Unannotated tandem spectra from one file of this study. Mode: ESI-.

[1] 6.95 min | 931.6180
(74.0235, 0.38),(78.9578, 1.00),(96.9681, 0.04),(116.9270, 0.06)
(140.0107, 0.33),(152.9947, 0.23),(196.0382, 0.47),(239.2379, 0.33)
(241.0123, 0.14),(255.2321, 0.09),(281.2463, 0.08),(283.2621, 0.17)
(301.0051, 0.06),(375.2271, 0.07),(436.2801, 0.71),(436.3388, 0.40)
(437.2759, 0.08),(437.3418, 0.10)

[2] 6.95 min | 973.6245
(78.9577, 0.39),(116.9270, 0.05),(140.0106, 0.08),(152.9946, 0.10)
(196.0385, 0.19),(239.2380, 0.03),(255.2319, 0.68),(255.2628, 0.04)
(256.2375, 0.05),(281.2109, 0.03),(281.2463, 1.00),(282.2524, 0.10)
(283.2622, 0.04),(301.0051, 0.04),(452.2815, 0.06),(478.2888, 0.10)

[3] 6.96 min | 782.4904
(59.0127, 0.06),(61.9876, 0.07),(74.0235, 0.04),(78.9576, 0.68)
(83.0494, 0.03),(96.9691, 0.06),(140.0106, 0.07),(152.9943, 0.58)
(167.1064, 0.05),(255.2314, 1.00),(256.2364, 0.10),(281.2514, 0.06)
(283.2623, 0.13),(301.0219, 0.09),(303.2309, 0.16),(391.2256, 0.05)
(409.2362, 0.03),(485.2817, 0.03)

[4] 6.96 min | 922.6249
(78.9577, 0.18),(116.9270, 0.11),(152.9942, 0.08),(241.0116, 0.03)
(485.2816, 1.00),(486.2811, 0.18)

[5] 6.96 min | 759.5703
(59.0127, 0.08),(61.9873, 0.09),(78.9578, 1.00),(96.9589, 0.04)
(140.0106, 0.03),(152.9949, 0.16),(168.0427, 0.38),(253.2168, 0.17)
(255.2325, 0.10),(265.1467, 0.04),(279.2319, 0.05),(281.2465, 0.18)
(282.2516, 0.04),(283.2622, 0.05),(295.2255, 0.04),(301.0163, 0.05)
(685.5307, 0.18),(686.5333, 0.03)

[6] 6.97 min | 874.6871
(74.0235, 0.90),(75.0302, 0.08),(78.9577, 0.73),(116.9271, 0.10)
(140.0105, 0.36),(152.9944, 0.12),(196.0380, 0.41),(239.2377, 0.23)
(240.2419, 0.07),(255.2322, 0.07),(392.3493, 0.04),(436.2801, 0.47)
(436.3388, 1.00),(437.2796, 0.22),(437.3386, 0.67),(438.2854, 0.08)
(438.3616, 0.05),(485.2834, 0.07)

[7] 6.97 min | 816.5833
(59.0126, 0.21),(78.9576, 0.43),(116.9269, 0.17),(152.9946, 0.24)
(168.0426, 0.07),(224.0665, 0.04),(253.2174, 0.04),(255.2317, 0.41)
(256.2375, 0.04),(277.2142, 0.07),(279.2315, 1.00),(280.2364, 0.09)
(281.2462, 0.27),(283.2669, 0.10),(295.2263, 0.14),(301.0107, 0.08)
(303.2317, 0.12),(327.2315, 0.05)

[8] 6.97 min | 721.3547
(59.0126, 0.19),(61.9874, 0.11),(69.0337, 0.13),(78.9576, 1.00)
(96.9687, 0.11),(141.0549, 0.30),(152.9944, 0.40),(168.0426, 0.07)
(199.1693, 0.09),(241.0103, 0.19),(253.2174, 0.06),(255.2317, 0.29)
(256.2375, 0.07),(281.2457, 0.42),(282.2516, 0.06),(283.2614, 0.14)
(301.0163, 0.08),(436.3388, 0.05)

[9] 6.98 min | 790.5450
(59.0127, 0.15),(78.9577, 1.00),(96.9589, 0.07),(96.9681, 0.10)
(116.9270, 0.21),(140.0106, 0.12),(152.9944, 0.47),(196.0384, 0.10)
(253.2173, 0.21),(255.2323, 0.25),(269.2113, 0.69),(279.2319, 0.11)
(281.2467, 0.56),(282.2516, 0.10),(283.2659, 0.33),(284.2680, 0.09)
(301.0275, 0.08),(327.2316, 0.16)

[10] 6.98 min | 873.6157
(74.0235, 0.60),(78.9577, 0.43),(140.0106, 0.18),(152.9945, 0.09)
(196.0381, 0.25),(239.2378, 0.15),(392.3495, 0.04),(436.2801, 0.40)
(436.3388, 1.00),(437.2796, 0.03),(437.3395, 0.19)

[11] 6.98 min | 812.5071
(59.0127, 0.10),(61.9871, 0.16),(69.0338, 0.05),(78.9577, 1.00)
(83.0494, 0.06),(96.9681, 0.11),(116.9272, 0.13),(140.0106, 0.12)
(152.9946, 0.29),(196.0384, 0.05),(226.9970, 0.05),(255.2322, 0.10)
(281.2483, 0.12),(282.2516, 0.05),(283.2632, 0.28),(284.2680, 0.09)
(301.0051, 0.06),(303.2318, 0.05)

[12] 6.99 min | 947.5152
(74.0235, 0.10),(78.9576, 1.00),(96.9589, 0.05),(96.9681, 0.11)
(140.0106, 0.04),(152.9946, 0.37),(196.0354, 0.04),(241.0116, 0.42)
(255.2322, 0.09),(265.1467, 0.09),(281.2460, 0.17),(283.2626, 0.24)
(286.9626, 0.04),(301.0107, 0.10),(436.3388, 0.08),(437.3386, 0.09)
(485.2817, 0.05),(837.0939, 0.05)

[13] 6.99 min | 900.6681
(78.9577, 0.88),(96.9589, 0.05),(96.9681, 0.10),(116.9270, 0.08)
(140.0106, 0.05),(152.9944, 0.25),(168.0403, 0.04),(196.0384, 0.06)
(224.0701, 0.06),(241.0116, 0.09),(281.2462, 1.00),(282.2516, 0.09)
(283.2625, 0.23),(300.9995, 0.05),(301.0387, 0.04),(379.3172, 0.49)
(380.3187, 0.15),(506.3240, 0.08)

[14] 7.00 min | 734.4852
(59.0127, 0.05),(78.9577, 1.00),(96.9683, 0.04),(152.9945, 0.08)
(168.0426, 0.33),(183.0115, 0.04),(227.2023, 0.05),(253.2173, 0.03)
(255.2324, 0.04),(283.2627, 0.04),(297.1515, 0.74),(298.1546, 0.07)
(659.5136, 0.06),(660.5095, 0.05)

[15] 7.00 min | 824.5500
(61.9875, 0.27),(78.9576, 1.00),(96.9680, 0.14),(109.0646, 0.07)
(152.9942, 0.26),(223.0295, 0.05),(226.9970, 0.06),(241.0116, 0.09)
(255.2322, 0.07),(265.1467, 0.05),(281.2458, 0.25),(282.2516, 0.11)
(283.2622, 0.15),(297.1517, 0.08),(300.9995, 0.05),(301.0387, 0.05)
(331.2656, 0.10),(332.2711, 0.06)

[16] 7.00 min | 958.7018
(74.0234, 1.00),(75.0303, 0.09),(78.9576, 0.57),(96.9589, 0.04)
(140.0104, 0.18),(152.9944, 0.10),(168.0426, 0.05),(196.0378, 0.18)
(239.2374, 0.08),(281.2456, 0.12),(283.2620, 0.06),(301.0107, 0.04)
(392.3495, 0.04),(436.2801, 0.16),(436.3388, 0.62),(437.2797, 0.09)
(437.3391, 0.60),(438.2861, 0.09)

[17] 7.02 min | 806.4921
(59.0127, 0.05),(61.9871, 0.10),(78.9578, 1.00),(96.9593, 0.10)
(96.9681, 0.11),(116.9271, 0.12),(152.9947, 0.75),(226.9970, 0.06)
(241.0116, 0.05),(255.2324, 0.98),(256.2375, 0.07),(265.1461, 0.18)
(279.2319, 0.07),(281.2473, 0.18),(282.2516, 0.07),(283.2637, 0.19)
(297.1516, 0.09),(327.2315, 0.06)

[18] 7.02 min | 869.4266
(61.9871, 0.14),(78.9578, 1.00),(96.9589, 0.10),(96.9681, 0.09)
(100.9328, 0.08),(115.9196, 0.12),(116.9271, 0.16),(152.9949, 0.37)
(178.8838, 0.09),(179.8902, 0.23),(196.8929, 0.20),(255.2322, 0.11)
(279.2312, 0.20),(281.2464, 0.11),(283.2622, 0.07),(297.1517, 0.07)
(301.0387, 0.07),(485.2817, 0.07)

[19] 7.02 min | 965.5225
(78.9577, 1.00),(96.9592, 0.23),(96.9681, 0.16),(99.9248, 0.08)
(109.0646, 0.10),(116.9270, 0.10),(152.9948, 0.42),(178.8838, 0.08)
(179.8897, 0.13),(180.8989, 0.11),(196.8925, 0.16),(236.9270, 0.07)
(241.0114, 0.39),(265.1466, 0.40),(281.2464, 0.08),(283.2625, 0.25)
(297.1517, 0.11),(301.0275, 0.11)

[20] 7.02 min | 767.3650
(59.0127, 0.07),(61.9872, 0.13),(78.9578, 1.00),(79.9561, 0.54)
(95.9512, 0.15),(96.9589, 0.26),(96.9681, 0.14),(152.9949, 0.18)
(226.9964, 0.12),(253.2175, 0.13),(255.2324, 0.10),(265.1467, 0.06)
(277.2191, 0.06),(279.2323, 0.13),(283.2638, 0.08),(297.1517, 0.13)
(301.0163, 0.08),(303.2319, 0.25)

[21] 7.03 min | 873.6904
(74.0234, 0.57),(78.9577, 0.64),(96.9681, 0.05),(116.9270, 0.15)
(140.0106, 0.10),(152.9948, 0.24),(179.8923, 0.05),(196.0385, 0.14)
(196.8926, 0.09),(239.2375, 0.11),(241.0116, 0.05),(255.2322, 0.06)
(281.2455, 0.08),(297.1509, 0.08),(301.0219, 0.06),(436.2801, 0.22)
(436.3396, 1.00),(437.3383, 0.16)

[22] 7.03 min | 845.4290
(61.9871, 0.10),(78.9578, 1.00),(96.9681, 0.12),(115.9199, 0.15)
(116.9270, 0.14),(152.9948, 0.35),(179.8917, 0.17),(180.8989, 0.10)
(196.8928, 0.18),(236.9270, 0.09),(255.2328, 0.21),(279.2319, 0.13)
(281.2462, 0.15),(283.2622, 0.10),(297.1517, 0.10),(301.0275, 0.11)
(303.2318, 0.07),(473.2753, 0.07)

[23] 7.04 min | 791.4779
(59.0127, 0.12),(61.9871, 0.08),(78.9577, 0.86),(96.9589, 0.13)
(96.9681, 0.12),(116.9269, 1.00),(117.9283, 0.08),(152.9945, 0.49)
(196.8927, 0.10),(253.2171, 0.37),(255.2315, 0.31),(265.1467, 0.09)
(269.2113, 0.09),(279.2312, 0.29),(281.2468, 0.16),(283.2672, 0.15)
(297.1533, 0.18),(301.0275, 0.09)

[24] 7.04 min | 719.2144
(59.0127, 0.06),(61.9871, 0.09),(78.9577, 1.00),(96.9681, 0.06)
(99.9248, 0.05),(115.9196, 0.08),(116.9271, 0.17),(140.0106, 0.05)
(152.9940, 0.31),(179.8917, 0.12),(180.8995, 0.15),(196.8926, 0.20)
(253.2165, 0.18),(255.2323, 0.21),(281.2454, 0.13),(283.2622, 0.07)
(301.0107, 0.06),(301.2182, 0.08)

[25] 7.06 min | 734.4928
(59.0127, 0.04),(61.9870, 0.03),(78.9577, 1.00),(96.9678, 0.04)
(152.9944, 0.06),(168.0425, 0.27),(183.0112, 0.04),(226.9965, 0.04)
(255.2322, 0.04),(297.1516, 0.69),(298.1549, 0.07),(659.5106, 0.07)
(660.5128, 0.03)

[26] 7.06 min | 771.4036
(78.9578, 0.15),(96.9590, 0.05),(109.0646, 0.04),(152.9946, 0.14)
(279.2318, 1.00),(280.2364, 0.20),(281.2464, 0.86),(282.2515, 0.08)

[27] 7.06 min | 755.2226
(61.9871, 0.18),(78.9578, 1.00),(79.9561, 0.91),(80.9641, 0.19)
(91.0212, 0.20),(96.9684, 0.22),(109.0649, 0.81),(110.0682, 0.15)
(152.9946, 0.34),(153.0535, 0.13),(165.0387, 0.09),(207.1376, 0.09)
(223.0259, 0.24),(241.0117, 0.27),(283.2627, 0.23),(284.2680, 0.14)
(297.1517, 0.10),(311.1083, 0.11)

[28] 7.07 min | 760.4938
(59.0127, 0.06),(61.9871, 0.06),(78.9577, 1.00),(152.9945, 0.14)
(168.0424, 0.41),(196.8957, 0.03),(253.2169, 0.15),(255.2322, 0.10)
(265.1467, 0.04),(279.2319, 0.04),(281.2461, 0.10),(297.1511, 0.10)
(301.0275, 0.04),(685.5287, 0.09),(686.5307, 0.09)

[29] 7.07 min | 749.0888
(61.9871, 0.19),(78.9578, 1.00),(91.0209, 0.05),(96.9589, 0.04)
(96.9681, 0.10),(149.0090, 0.04),(152.9947, 0.17),(223.0267, 0.12)
(226.9974, 0.12),(228.9741, 0.03),(255.2322, 0.16),(256.2343, 0.09)
(281.2470, 0.24),(282.2522, 0.23),(283.2659, 0.06),(297.1517, 0.04)
(301.0219, 0.05),(311.1681, 0.14)

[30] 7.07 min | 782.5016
(59.0127, 0.07),(61.9875, 0.27),(78.9576, 0.89),(79.9560, 0.08)
(96.9589, 0.12),(96.9681, 0.10),(116.9270, 0.09),(140.0106, 0.07)
(152.9941, 0.71),(241.0116, 0.06),(255.2015, 0.07),(255.2314, 1.00)
(256.2376, 0.10),(281.2514, 0.09),(283.2622, 0.13),(297.1516, 0.19)
(301.0163, 0.12),(303.2318, 0.16)

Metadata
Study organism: Rattus norvegicus
Acquired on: Thermo Q Exactive HF-X Orbitrap
Method: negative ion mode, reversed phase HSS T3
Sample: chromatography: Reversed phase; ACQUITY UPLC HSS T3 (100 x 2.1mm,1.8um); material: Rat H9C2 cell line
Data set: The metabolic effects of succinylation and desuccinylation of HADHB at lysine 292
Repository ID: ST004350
